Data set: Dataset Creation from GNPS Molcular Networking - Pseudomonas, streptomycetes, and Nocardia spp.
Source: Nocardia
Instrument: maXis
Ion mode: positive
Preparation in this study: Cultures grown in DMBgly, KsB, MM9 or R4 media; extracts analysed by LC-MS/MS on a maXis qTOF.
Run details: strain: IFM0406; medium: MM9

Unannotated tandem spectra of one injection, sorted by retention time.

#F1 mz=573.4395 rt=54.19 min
573.4352/1.00
571.5068/0.01
571.4224/0.02
570.4049/0.01
503.3047/0.01
491.3219/0.01
375.2351/0.01
320.2056/0.01
230.9850/0.02
227.1256/0.01
191.0355/0.01
133.0862/0.01
103.0757/0.01
81.0301/0.01

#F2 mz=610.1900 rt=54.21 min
418.9950/0.10
415.0380/0.09
357.0685/0.24
356.0712/0.37
355.0709/1.00
300.0630/0.10
299.0622/0.32
285.0103/0.38
281.0514/0.14
266.9995/0.17
240.0970/0.07
239.0954/0.31
221.0848/0.18
73.0466/0.16

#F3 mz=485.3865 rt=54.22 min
485.3817/1.00
483.3997/0.01
483.3644/0.07
483.2562/0.01
429.2794/0.01
415.2788/0.01
376.9979/0.01
375.0037/0.01
342.2158/0.01
329.1624/0.01
299.1226/0.01
203.1058/0.01
191.0288/0.01
189.0166/0.01

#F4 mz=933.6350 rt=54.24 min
933.6254/1.00
233.1751/0.08
230.1511/0.07
223.1413/0.08
205.1432/0.08
186.1250/0.07
161.1180/0.07
147.1015/0.07
133.0857/0.09
117.0916/0.09
115.0747/0.10
103.0754/0.11
101.0598/0.07
89.0601/0.11

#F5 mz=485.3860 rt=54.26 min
485.3820/1.00
483.3654/0.07
483.2971/0.01
482.2913/0.01
442.3021/0.01
415.2766/0.01
414.2674/0.01
375.0044/0.01
358.9811/0.01
246.9513/0.01
116.0537/0.01

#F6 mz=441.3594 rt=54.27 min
441.3560/1.00
439.3422/0.01
400.2586/0.01
357.2349/0.01
351.2341/0.01
342.1682/0.01
331.1523/0.01
331.1176/0.01
241.0405/0.01
237.0165/0.01
189.0180/0.01
109.1014/0.01
102.1260/0.01
101.0701/0.01

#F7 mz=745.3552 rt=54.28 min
745.3485/1.00
743.4963/0.12
742.9988/0.08
742.4954/0.11
672.2768/0.06
671.2736/0.10
651.4329/0.07
607.4031/0.08
549.3618/0.07
505.3354/0.06
491.3200/0.06
433.2785/0.08
117.0911/0.08
103.0756/0.09

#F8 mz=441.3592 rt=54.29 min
441.3558/1.00
439.3380/0.01
439.3124/0.01
376.3197/0.01
331.1149/0.01
311.1710/0.01
275.1113/0.01
267.1197/0.01
252.9905/0.01
213.1653/0.01
210.1168/0.01
135.1161/0.01
102.1265/0.01

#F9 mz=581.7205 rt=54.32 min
581.7148/0.52
579.3882/0.91
491.3190/0.73
447.2935/0.62
433.2789/1.00
389.2513/0.60
375.2354/0.75
313.1984/0.50
237.1595/0.47
233.1761/0.49
186.1245/0.62
117.0910/0.69
87.0803/0.47
81.0310/0.94

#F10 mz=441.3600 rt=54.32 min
441.3557/1.00
439.3361/0.01
439.2580/0.01
439.2323/0.01
329.2043/0.01
303.1569/0.01
291.1967/0.01
255.0611/0.01
241.0473/0.01
217.1072/0.01
74.0961/0.01

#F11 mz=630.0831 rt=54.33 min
630.0800/0.78
627.4461/0.49
563.4633/0.53
535.3455/0.53
491.3193/0.91
477.3058/0.49
447.2960/0.49
433.2792/0.62
389.2490/0.48
208.1370/0.51
201.1298/0.53
117.0910/0.58
115.0746/0.45
81.0311/1.00

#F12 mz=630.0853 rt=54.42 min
630.0818/1.00
607.3987/0.34
593.3871/0.41
491.3182/0.73
477.3031/0.43
447.2929/0.42
433.2794/0.68
233.1752/0.36
230.1493/0.41
208.1377/0.38
117.0906/0.42
103.0754/0.54
81.0312/0.75
73.0277/0.41

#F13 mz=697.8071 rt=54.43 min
697.8018/0.94
695.4622/0.77
694.4648/0.69
607.4063/0.95
505.3360/0.84
491.3213/0.76
447.2938/0.80
389.2527/0.71
233.1755/0.70
186.1247/0.76
117.0910/1.00
103.0752/0.67
89.0594/0.63
81.0309/0.94

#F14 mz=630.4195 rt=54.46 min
630.4146/1.00
607.4044/0.27
563.4665/0.29
549.3622/0.27
535.3427/0.25
447.2931/0.29
433.2788/0.32
233.1746/0.32
208.1365/0.35
117.0912/0.28
103.0750/0.38
89.0598/0.37
81.0310/0.40
59.0491/0.26

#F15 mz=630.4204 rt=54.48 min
630.4137/1.00
593.3886/0.45
535.3449/0.41
491.3195/0.44
477.3058/0.41
447.2932/0.34
433.2787/0.58
375.2366/0.53
208.1372/0.52
117.0915/0.38
103.0752/0.55
101.0604/0.45
81.0314/0.61
73.0287/0.37

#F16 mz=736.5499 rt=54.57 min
734.5543/0.04
733.5422/0.05
691.5116/0.03
673.4988/0.04
117.0905/0.06
103.0754/0.06
101.0602/0.03
99.0807/0.04
89.0603/0.04
87.0808/0.03
81.0311/0.04
75.0995/0.07
74.0964/1.00
73.0278/0.03

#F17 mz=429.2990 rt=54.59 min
429.2954/1.00
427.3402/0.09
427.3003/0.02
389.1928/0.02
325.1382/0.02
317.1328/0.01
315.1901/0.01
311.2951/0.06
301.1396/0.03
239.1257/0.01
219.0637/0.02
195.9955/0.01
192.0332/0.01
191.0299/0.02

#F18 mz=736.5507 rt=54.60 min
734.5486/0.04
733.5474/0.06
691.5137/0.05
491.3216/0.03
117.0911/0.04
103.0756/0.06
89.0594/0.04
87.0801/0.03
74.0963/1.00
59.0487/0.04

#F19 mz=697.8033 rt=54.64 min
697.7984/1.00
665.4446/0.31
607.4041/0.30
563.3747/0.40
505.3343/0.33
491.3207/0.40
447.2927/0.39
433.2787/0.40
208.1371/0.31
117.0919/0.31
115.0758/0.27
103.0744/0.34
99.0803/0.31
81.0312/0.47

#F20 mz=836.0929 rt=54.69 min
766.0189/0.46
765.5159/0.51
607.4019/0.50
549.3598/0.58
208.1371/0.44
186.1240/0.52
179.1167/0.47
175.1337/0.39
117.0915/1.00
115.0755/0.55
103.0756/0.64
101.0600/0.37
99.0806/0.57
89.0597/0.45

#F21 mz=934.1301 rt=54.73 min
934.1263/1.00
860.5775/0.04
274.1742/0.06
273.1673/0.15
271.1884/0.13
271.1517/0.04
245.1566/0.05
219.1589/0.05
201.1293/0.05
161.1182/0.04
117.0910/0.07
103.0749/0.10
101.0955/0.03
89.0596/0.05

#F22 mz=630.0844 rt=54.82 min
630.0791/1.00
549.3609/0.12
491.3192/0.21
433.2791/0.19
419.2621/0.19
389.2531/0.14
375.2353/0.13
259.1701/0.13
201.1292/0.13
186.1241/0.16
117.0912/0.27
103.0754/0.20
101.0602/0.14
81.0311/0.22

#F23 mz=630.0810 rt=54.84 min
630.0795/1.00
607.4001/0.13
593.3871/0.12
535.3478/0.13
477.3065/0.12
447.2935/0.13
433.2777/0.15
375.2340/0.14
237.1594/0.12
208.1384/0.13
117.0906/0.15
89.0601/0.13
81.0313/0.24
73.0283/0.13
